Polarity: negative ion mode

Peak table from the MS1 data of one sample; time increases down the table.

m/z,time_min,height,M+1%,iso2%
134.982,18.26,8.1e0,-,-
689.614,18.26,7.1e0,-,-
157.930,18.26,4.1e0,-,-
262.859,18.27,3.4e1,-,-
342.799,18.27,8.7e0,-,-
146.889,18.27,5.1e0,-,-
617.683,18.27,4.1e0,-,-
638.635,18.27,7.1e0,-,-
105.936,18.28,1.0e1,-,-
297.831,18.28,1.0e1,-,-
104.925,18.28,5.1e0,-,-
572.707,18.29,7.3e0,-,-
614.660,18.30,7.1e0,-,-
151.926,18.30,3.0e0,-,-
217.860,18.31,3.9e1,-,-
183.013,18.31,1.6e1,-,-
136.904,18.31,7.1e0,-,-
508.753,18.31,4.1e0,-,-
391.776,18.32,8.1e0,-,-
162.935,18.32,7.2e0,-,-
173.872,18.33,4.4e1,-,-
533.710,18.34,1.0e1,-,-
206.971,18.35,1.8e1,-,-
129.882,18.35,9.1e0,-,-
100.955,18.35,6.1e0,-,-
102.916,18.35,2.8e0,-,-
128.924,18.36,7.1e0,-,-
395.783,18.36,6.1e0,-,-
134.990,18.37,1.1e1,-,-
162.892,18.37,1.1e1,-,-
114.943,18.37,3.0e0,-,-
860.514,18.37,3.0e0,-,-
103.922,18.38,2.4e1,-,-
159.893,18.38,1.1e1,-,-
422.768,18.38,7.1e0,-,-
178.977,18.38,1.1e1,-,-
100.934,18.38,1.1e1,-,-
492.707,18.38,6.1e0,-,-
612.679,18.38,2.0e0,-,-
570.700,18.39,1.6e1,-,-
